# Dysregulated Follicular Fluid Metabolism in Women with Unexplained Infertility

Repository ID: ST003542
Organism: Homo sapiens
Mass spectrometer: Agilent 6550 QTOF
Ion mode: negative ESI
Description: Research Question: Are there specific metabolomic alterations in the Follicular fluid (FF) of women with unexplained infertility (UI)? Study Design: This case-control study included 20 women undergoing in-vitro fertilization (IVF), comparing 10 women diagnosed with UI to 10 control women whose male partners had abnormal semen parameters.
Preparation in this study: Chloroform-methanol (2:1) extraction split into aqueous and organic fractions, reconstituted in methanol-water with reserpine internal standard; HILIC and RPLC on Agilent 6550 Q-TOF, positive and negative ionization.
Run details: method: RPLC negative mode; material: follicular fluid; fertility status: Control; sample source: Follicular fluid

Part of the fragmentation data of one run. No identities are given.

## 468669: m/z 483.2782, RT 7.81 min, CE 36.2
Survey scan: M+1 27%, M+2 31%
Dominant: 113.020 115.051 115.067 116.991 129.018 180.990 227.197 288.976 304.995 332.201 340.979 360.221 368.958 397.250 399.270 399.293 448.200 448.299

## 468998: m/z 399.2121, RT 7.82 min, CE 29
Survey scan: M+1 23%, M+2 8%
Dominant: 399.213
Minor: 110.905 143.073 153.822 201.146 244.971 250.985 255.955 266.981 290.981 300.984 302.982 309.976 332.978 340.932 340.974 361.000 380.975

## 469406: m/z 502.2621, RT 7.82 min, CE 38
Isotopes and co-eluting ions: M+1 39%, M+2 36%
Dominant: 227.196
Intermediate: 228.201
Minor: 152.986 168.040 204.985 222.966 224.062 229.202 242.056 242.077 271.986 279.198 279.231 284.943 290.985 298.960 340.978 360.988

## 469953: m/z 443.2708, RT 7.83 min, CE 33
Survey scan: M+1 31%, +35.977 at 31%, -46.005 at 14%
Dominant: 115.037 126.025 131.008 144.037 318.977 327.224 340.979 357.236 366.955 369.179 369.237 381.272 382.274 384.980 443.269
Intermediate: 127.037 227.990 386.986

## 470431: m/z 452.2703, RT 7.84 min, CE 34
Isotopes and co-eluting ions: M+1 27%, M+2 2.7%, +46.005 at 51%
Dominant: 227.196
Intermediate: 228.198 395.184
Minor: 152.991 224.065 228.156 290.964 290.982 310.972 326.976 328.976 352.982 364.936 364.976 394.973 395.137 396.154 397.195

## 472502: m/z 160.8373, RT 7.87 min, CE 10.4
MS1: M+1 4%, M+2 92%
Dominant: 134.022 160.838
Minor: 116.892

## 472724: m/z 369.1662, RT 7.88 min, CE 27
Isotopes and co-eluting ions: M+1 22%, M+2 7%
Dominant: 369.166
Minor: 100.957 156.979 157.979 159.019 232.980 242.982 256.970 270.977 272.938 290.975 302.982 304.991 328.933 328.978 333.209 352.951 352.976

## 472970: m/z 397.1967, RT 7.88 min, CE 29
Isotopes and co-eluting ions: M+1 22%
Dominant: 397.197
Minor: 116.996 125.854 170.971 175.857 182.022 190.951 193.118 237.013 241.967 288.970 290.970 320.990 338.985 340.973 358.988 360.979 378.955

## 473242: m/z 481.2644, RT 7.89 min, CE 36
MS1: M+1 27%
Dominant: 113.021 115.072 255.226 256.232 329.206 330.211 331.224 340.981 378.975 397.266 399.274 448.294
Intermediate: 152.994 208.982 299.194 332.213 443.275 449.307

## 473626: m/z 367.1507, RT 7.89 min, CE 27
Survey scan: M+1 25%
Dominant: 367.151
Intermediate: 302.975 328.972 348.981
Minor: 113.094 171.005 186.983 198.993 199.027 226.988 243.177 253.086 255.020 297.881 308.996 326.983 329.975 349.000

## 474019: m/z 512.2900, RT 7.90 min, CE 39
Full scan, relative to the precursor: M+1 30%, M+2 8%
Dominant: 227.195
Intermediate: 224.065 228.200
Minor: 152.991 168.039 228.169 239.196 264.986 302.983 308.986 318.976 322.962 328.978 340.983 348.982 349.004 352.977 395.182

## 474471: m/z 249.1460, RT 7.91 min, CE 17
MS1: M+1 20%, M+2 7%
Dominant: 249.147
Intermediate: 116.993 205.155 228.985 230.981
Minor: 108.977 125.870 126.987 130.988 149.092 151.968 164.988 166.984 180.928 182.983 202.987 220.963 229.968

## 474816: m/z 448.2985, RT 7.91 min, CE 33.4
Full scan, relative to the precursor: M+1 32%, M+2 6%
Dominant: 227.197 448.300
Intermediate: 253.211
Minor: 102.992 113.017 116.005 196.030 224.063 225.181 254.213 264.989 316.973 340.992 350.984 380.960 382.993 390.971 391.273

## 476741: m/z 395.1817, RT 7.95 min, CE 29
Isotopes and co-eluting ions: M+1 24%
Dominant: 395.183
Minor: 118.967 120.988 171.099 181.107 182.021 224.983 270.986 278.955 290.980 308.977 312.217 314.983 316.964 337.001 354.974 376.972 378.965

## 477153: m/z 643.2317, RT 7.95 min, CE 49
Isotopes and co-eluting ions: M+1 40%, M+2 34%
Dominant: 108.989 156.990 164.987 181.974 182.981 183.095 202.991 210.975 217.062 260.978 284.983 328.978 360.986 370.964 373.029 414.985 447.122 579.191

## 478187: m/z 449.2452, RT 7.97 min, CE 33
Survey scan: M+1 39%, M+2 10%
Dominant: 227.196
Minor: 113.021 129.015 168.039 196.034 216.981 224.063 228.198 242.069 246.010 253.211 254.213 254.981 395.179

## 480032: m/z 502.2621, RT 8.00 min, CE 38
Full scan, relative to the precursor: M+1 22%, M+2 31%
Dominant: 227.196
Intermediate: 228.200
Minor: 152.991 160.832 168.038 224.065 225.066 227.257 242.077 314.973

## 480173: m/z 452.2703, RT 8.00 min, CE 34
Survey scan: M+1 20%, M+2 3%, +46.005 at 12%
Dominant: 227.195
Intermediate: 228.199
Minor: 152.993 168.039 209.182 224.063 229.202 242.060 256.925 262.983 281.985 290.980 328.972 331.006 375.002 392.967 395.175 397.204

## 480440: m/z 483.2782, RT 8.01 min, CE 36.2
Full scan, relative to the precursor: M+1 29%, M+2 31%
Dominant: 113.017 115.073 141.865 252.979 302.981 320.987 322.978 328.978 331.222 340.979 356.972 370.889 386.976 397.269 399.276 424.979 448.293 449.242

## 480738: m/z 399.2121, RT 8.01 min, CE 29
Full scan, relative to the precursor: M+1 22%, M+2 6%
Dominant: 399.212
Minor: 141.865 160.837 178.967 192.968 195.135 231.982 232.959 238.977 278.972 290.980 332.969 338.943 338.977 340.975 342.257 378.969 378.998

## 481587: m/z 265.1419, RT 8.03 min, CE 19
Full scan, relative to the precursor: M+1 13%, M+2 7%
Dominant: 216.986 265.140
Intermediate: 185.870
Minor: 110.905 116.988 174.882 180.980 185.851 194.977 211.848 211.870 212.837 226.987 227.874 229.834 229.869 246.975 249.001

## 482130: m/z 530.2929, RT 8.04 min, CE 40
Dominant: 253.210 255.225
Intermediate: 152.991 224.065 254.213 256.229
Minor: 164.993 168.039 242.075 248.994 254.192 256.186 302.975 308.994 316.982 342.976 368.972 376.975

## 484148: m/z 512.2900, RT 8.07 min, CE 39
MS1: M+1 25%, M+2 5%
Dominant: 227.196
Intermediate: 228.200
Minor: 121.065 152.990 162.830 168.037 224.035 224.065 241.206 290.987 318.975 321.000 326.004 339.970 340.995 341.981 390.971 395.187

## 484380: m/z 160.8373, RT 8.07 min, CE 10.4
Dominant: 160.836
Intermediate: 129.863
Minor: 119.043 136.045 141.028

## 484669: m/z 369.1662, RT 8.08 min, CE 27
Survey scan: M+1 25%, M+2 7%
Dominant: 369.164
Minor: 105.995 166.045 193.151 216.985 242.955 256.975 270.941 278.969 285.120 290.955 290.998 302.947 304.983 315.996 321.988 328.978 330.980

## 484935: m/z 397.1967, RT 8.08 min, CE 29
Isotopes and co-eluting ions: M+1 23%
Dominant: 397.194
Intermediate: 182.025 290.975 378.948
Minor: 126.023 181.995 252.979 273.010 294.974 302.945 302.981 313.977 316.949 330.907 330.978 337.022 378.974 380.987

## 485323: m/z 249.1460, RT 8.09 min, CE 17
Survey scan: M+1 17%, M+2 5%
Dominant: 249.146
Intermediate: 205.152 206.158
Minor: 109.025 109.968 116.993 148.999 164.992 166.966 183.987 190.850 192.099 221.114 228.984 229.984 230.999 232.978 235.132

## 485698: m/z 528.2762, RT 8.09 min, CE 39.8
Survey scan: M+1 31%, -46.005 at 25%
Dominant: 253.211
Intermediate: 254.213 255.226
Minor: 100.993 152.988 168.036 224.062 242.051 242.072 252.197 256.230 290.969 326.977 340.972 346.969 366.995 402.971 449.298

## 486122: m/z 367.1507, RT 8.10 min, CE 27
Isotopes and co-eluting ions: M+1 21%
Dominant: 367.149
Intermediate: 118.993 181.103 204.982 219.166 302.932 309.202 326.973 329.983 348.984
Minor: 129.086 178.988 183.020 249.123 262.988 306.185 306.975 346.983

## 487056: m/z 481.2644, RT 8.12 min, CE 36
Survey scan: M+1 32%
Dominant: 115.072 255.228 256.227 329.207
Intermediate: 116.993 186.989 209.150 278.993 290.983 318.978 328.979 331.219 337.995 340.980 360.985 402.971 404.972 445.279

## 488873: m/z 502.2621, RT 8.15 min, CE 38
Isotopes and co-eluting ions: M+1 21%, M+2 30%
Dominant: 227.196
Intermediate: 228.199
Minor: 152.987 168.038 224.024 224.064 225.070 229.204 277.212 279.228 301.245

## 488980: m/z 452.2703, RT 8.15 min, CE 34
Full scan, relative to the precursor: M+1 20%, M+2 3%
Dominant: 227.196
Intermediate: 228.200
Minor: 135.041 152.991 168.038 170.994 214.042 224.025 224.063 230.204 260.177 283.982 324.924 352.976 391.126 392.925 395.185 397.198

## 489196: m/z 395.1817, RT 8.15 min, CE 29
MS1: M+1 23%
Dominant: 395.182
Minor: 109.985 113.083 177.893 182.026 194.985 228.987 231.988 240.978 248.994 276.974 284.977 298.983 315.206 328.978 339.001 354.962 376.967

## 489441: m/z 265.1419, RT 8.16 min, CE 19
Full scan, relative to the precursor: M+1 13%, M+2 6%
Dominant: 265.141
Minor: 116.993 124.969 154.989 156.987 157.040 168.868 175.109 185.870 193.883 211.862 216.986 222.836 246.976 246.994 247.832 247.990 248.989

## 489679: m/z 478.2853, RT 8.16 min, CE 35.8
Dominant: 253.210
Intermediate: 224.061 254.213 255.224
Minor: 105.989 144.038 152.991 168.038 225.065 252.978 256.213 256.233 268.987 275.945 291.984 378.972 418.973 443.262

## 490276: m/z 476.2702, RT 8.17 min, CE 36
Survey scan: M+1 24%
Dominant: 253.211 279.226
Intermediate: 254.214 280.230
Minor: 140.006 152.990 168.038 196.026 200.996 214.043 224.062 251.195 255.226 279.161 281.229 366.940 381.273 443.274

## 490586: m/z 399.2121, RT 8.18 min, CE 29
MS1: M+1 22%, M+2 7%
Dominant: 399.212
Minor: 114.015 162.977 168.107 210.993 217.012 266.981 272.951 290.967 296.994 312.984 320.956 322.949 328.215 340.951 340.978 360.962 378.950

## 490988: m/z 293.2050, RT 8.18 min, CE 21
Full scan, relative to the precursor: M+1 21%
Dominant: 154.991 183.008 193.156 195.134 237.084 276.986 293.206
Intermediate: 113.094 129.048 133.048 183.132 184.014 197.021 209.024 228.984 234.990 237.064 254.997

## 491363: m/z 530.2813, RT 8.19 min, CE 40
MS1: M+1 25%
Dominant: 253.210 254.213 255.226
Intermediate: 224.064 256.231
Minor: 121.063 130.987 168.018 168.039 205.109 230.989 253.002 279.224 326.979 358.985 368.931 368.973 386.996

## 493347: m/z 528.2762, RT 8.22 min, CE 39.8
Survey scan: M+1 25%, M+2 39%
Dominant: 253.210
Intermediate: 254.215 255.226
Minor: 152.991 168.016 168.039 224.036 224.064 225.066 242.074 255.188 256.230 318.955

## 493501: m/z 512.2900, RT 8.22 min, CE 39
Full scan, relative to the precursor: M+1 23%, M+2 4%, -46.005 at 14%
Dominant: 227.195
Intermediate: 228.199
Minor: 152.991 165.973 168.038 184.995 200.972 224.038 224.062 224.095 228.159 229.190 230.199 239.197 241.204 300.983 304.997 452.267

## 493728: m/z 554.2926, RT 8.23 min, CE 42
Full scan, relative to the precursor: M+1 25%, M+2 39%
Dominant: 279.225
Intermediate: 280.229
Minor: 125.866 152.975 152.992 168.038 224.027 224.062 225.217 242.072 271.208 277.212 278.214 281.237 283.059 340.976 358.980 390.970

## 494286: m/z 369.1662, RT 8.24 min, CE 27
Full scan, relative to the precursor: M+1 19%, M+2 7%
Dominant: 369.165
Minor: 155.989 192.970 205.005 212.978 223.013 262.969 266.952 269.196 288.982 302.984 310.993 326.029 330.970 331.946 352.950 352.977 353.001

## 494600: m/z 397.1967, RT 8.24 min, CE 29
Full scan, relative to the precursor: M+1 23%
Dominant: 397.197
Minor: 102.050 140.987 178.985 182.023 192.987 222.995 227.073 238.982 290.988 309.966 316.981 340.977 356.967 357.012 360.988 378.974 378.988

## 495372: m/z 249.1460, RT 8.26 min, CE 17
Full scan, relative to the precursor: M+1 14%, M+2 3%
Dominant: 249.147
Intermediate: 206.158
Minor: 109.024 109.991 116.991 122.036 132.884 140.955 140.979 152.995 200.992 202.988 204.980 205.152 207.089 228.980 230.981 232.977

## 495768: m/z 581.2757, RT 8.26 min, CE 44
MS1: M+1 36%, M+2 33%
Dominant: 112.982
Intermediate: 299.251
Minor: 113.984 117.925 216.986 224.065 241.123 290.980 292.991 294.973 297.226 308.991 320.979 326.979 338.972 352.977 366.974 417.989

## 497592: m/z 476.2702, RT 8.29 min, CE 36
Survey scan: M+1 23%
Dominant: 253.211 279.227
Intermediate: 280.230
Minor: 121.994 140.007 152.992 168.038 171.004 196.031 224.063 231.002 254.043 254.211 255.225 264.988 280.177 281.234 436.972

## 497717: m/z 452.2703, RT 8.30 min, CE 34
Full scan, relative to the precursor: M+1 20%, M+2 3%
Dominant: 227.196
Intermediate: 228.200
Minor: 134.033 140.004 152.988 153.996 160.833 168.039 224.066 242.076 255.223 256.232 281.983 324.985 326.982 364.943 372.972 397.200

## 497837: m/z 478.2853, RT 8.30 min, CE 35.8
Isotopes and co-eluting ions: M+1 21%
Dominant: 253.211 255.227
Intermediate: 254.215
Minor: 104.970 152.991 160.827 168.037 197.034 224.062 225.060 242.077 246.955 254.179 255.192 256.231 279.218 280.231 352.976

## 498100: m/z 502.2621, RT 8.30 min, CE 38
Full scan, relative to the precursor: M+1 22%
Dominant: 227.196 279.226
Intermediate: 224.064 228.197 280.230
Minor: 152.991 168.038 180.063 210.002 242.059 242.074 261.217 277.209 280.198 395.005 452.272

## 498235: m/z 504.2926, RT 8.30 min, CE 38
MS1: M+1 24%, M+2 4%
Dominant: 227.195 279.226 280.228
Intermediate: 168.039 228.200
Minor: 130.990 152.988 224.064 227.159 228.171 229.200 242.071 281.237 288.982 298.988 331.186 340.968 396.968

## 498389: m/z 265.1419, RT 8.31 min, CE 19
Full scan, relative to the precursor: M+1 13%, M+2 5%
Dominant: 265.140
Minor: 108.974 121.000 121.023 185.875 187.865 189.013 197.986 216.981 217.003 219.099 226.971 226.994 228.959 229.867 240.967 244.999 251.953

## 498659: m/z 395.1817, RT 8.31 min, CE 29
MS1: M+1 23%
Dominant: 395.176
Intermediate: 108.986 121.063 182.007 218.985 297.996 304.978 316.987 325.210 328.980 350.997 376.966 377.935 378.953
Minor: 182.024 257.981 322.986 329.979

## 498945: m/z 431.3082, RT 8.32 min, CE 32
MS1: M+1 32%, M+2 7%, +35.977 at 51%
Dominant: 331.218 332.224
Minor: 118.990 204.982 269.036 302.945 306.980 312.996 324.987 328.977 331.160 333.229 352.981 371.297 373.977 388.315 412.927 431.304

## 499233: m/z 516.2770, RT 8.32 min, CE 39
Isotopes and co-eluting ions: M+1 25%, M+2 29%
Dominant: 241.211
Intermediate: 242.214
Minor: 101.913 130.980 168.040 193.981 224.064 225.069 242.069 243.199 290.999 295.207 302.979 314.981 316.979 352.974 354.988 416.965

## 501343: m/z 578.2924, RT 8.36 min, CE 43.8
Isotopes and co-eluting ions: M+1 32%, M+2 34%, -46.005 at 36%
Dominant: 112.982 303.224 304.229
Intermediate: 152.993 168.039 224.057 259.231
Minor: 119.085 131.103 194.056 198.978 225.050 242.072 243.082 305.238 326.980 352.977 396.978

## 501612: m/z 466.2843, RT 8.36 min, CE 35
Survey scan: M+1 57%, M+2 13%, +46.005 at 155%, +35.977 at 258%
Dominant: 241.211 331.220
Intermediate: 242.213
Minor: 135.113 148.981 152.994 168.040 204.952 224.062 242.071 242.178 294.973 302.975 332.220 340.972 431.290 431.308 432.281

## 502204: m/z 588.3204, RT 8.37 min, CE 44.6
Dominant: 303.228 304.229
Intermediate: 112.942 114.997 152.977 152.989 168.041 224.062 303.182 305.233 346.984 376.978
Minor: 160.837 177.089 205.192 206.984 242.073 259.236

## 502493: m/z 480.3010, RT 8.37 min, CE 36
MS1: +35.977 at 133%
Dominant: 255.227
Intermediate: 256.229
Minor: 168.038 209.153 224.062 252.981 253.209 254.214 257.212 266.976 334.971 352.923 356.973 358.954 376.980 383.247 402.972 422.985

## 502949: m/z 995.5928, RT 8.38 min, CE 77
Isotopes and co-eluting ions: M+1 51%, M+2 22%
Dominant: 279.226
Intermediate: 196.033 227.195 280.229
Minor: 140.006 152.992 168.037 214.042 224.059 228.198 241.211 253.171 253.211 254.216 255.230 256.232 281.234 303.222

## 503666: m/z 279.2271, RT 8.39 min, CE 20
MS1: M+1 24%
Dominant: 279.224
Minor: 128.994 156.864 166.993 176.993 178.989 192.982 194.956 195.005 200.894 200.986 216.981 218.980 221.015 234.002 238.993 240.984 262.986

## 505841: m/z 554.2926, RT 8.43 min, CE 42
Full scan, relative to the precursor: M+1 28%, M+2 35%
Dominant: 279.227
Intermediate: 280.230
Minor: 152.991 168.037 224.064 242.072 279.317 281.234

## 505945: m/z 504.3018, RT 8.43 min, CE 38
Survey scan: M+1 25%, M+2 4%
Dominant: 279.227
Intermediate: 280.229
Minor: 152.988 168.014 168.040 224.064 227.196 242.071 281.232 283.011 340.977

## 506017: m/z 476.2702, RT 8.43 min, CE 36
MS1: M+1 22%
Dominant: 279.227
Intermediate: 196.032 253.210 255.226 280.231
Minor: 135.081 140.008 152.991 170.984 197.031 224.060 254.215 261.199 264.976 281.229 282.186 282.238 397.272

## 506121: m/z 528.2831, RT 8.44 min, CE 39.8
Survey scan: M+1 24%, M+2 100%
Dominant: 253.211 255.227
Intermediate: 224.062 254.214 256.232
Minor: 114.133 152.992 168.040 171.000 177.086 225.065 242.049 242.075 256.183 303.201 303.224 364.917 380.967

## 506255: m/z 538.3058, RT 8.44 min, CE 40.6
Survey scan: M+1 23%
Dominant: 253.210 255.226
Intermediate: 254.214 256.230
Minor: 140.995 152.993 167.105 168.038 224.063 225.061 242.043 242.070 289.003 316.985 354.968 418.927

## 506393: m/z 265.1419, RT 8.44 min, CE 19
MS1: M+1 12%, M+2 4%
Dominant: 265.141
Minor: 112.975 123.990 134.971 141.859 143.843 149.891 165.006 175.112 178.990 181.003 198.958 204.835 206.964 216.964 216.980 223.202 226.987

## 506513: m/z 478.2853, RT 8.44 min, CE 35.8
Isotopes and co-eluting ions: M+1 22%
Dominant: 253.210 255.226
Intermediate: 254.216 256.230
Minor: 150.969 152.961 152.992 160.829 168.018 168.036 172.985 224.064 254.177 280.222 281.228 292.981 398.982 443.275

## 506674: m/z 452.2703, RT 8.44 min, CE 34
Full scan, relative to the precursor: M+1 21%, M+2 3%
Dominant: 227.193 255.226
Intermediate: 196.032 224.064 228.195 256.229
Minor: 140.008 152.991 154.059 168.021 196.007 205.984 261.980 276.989 326.954 344.987 352.989 364.977

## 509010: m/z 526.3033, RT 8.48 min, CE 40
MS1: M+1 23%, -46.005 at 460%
Dominant: 253.211 255.226
Intermediate: 224.063 241.212 254.214
Minor: 152.989 168.039 170.992 225.066 242.075 242.214 259.237 302.989 303.175 303.224 304.229

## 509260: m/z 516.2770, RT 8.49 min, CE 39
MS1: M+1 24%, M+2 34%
Dominant: 241.212
Intermediate: 242.215
Minor: 134.979 152.989 168.039 194.052 224.064 242.070 305.204 314.977 328.943 328.965 330.970 334.988 352.977 356.966 390.972 478.967

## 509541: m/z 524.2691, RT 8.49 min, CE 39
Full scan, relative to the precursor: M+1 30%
Dominant: 241.211 253.210
Intermediate: 152.991 196.034 224.063 303.225
Minor: 124.010 140.005 152.963 163.069 168.037 214.041 242.057 242.073 242.209 268.998 282.982 404.973

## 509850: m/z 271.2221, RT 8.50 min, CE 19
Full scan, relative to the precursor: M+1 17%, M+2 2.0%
Dominant: 225.215 271.222
Intermediate: 223.196 226.220 227.218 232.995 254.982
Minor: 132.989 162.994 164.988 167.038 172.994 204.980 229.075 230.982 234.855 252.983 269.190

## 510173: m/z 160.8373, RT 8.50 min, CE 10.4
Dominant: 105.037 113.988 118.005 118.027 122.937 142.987 145.842
Intermediate: 115.016 146.017
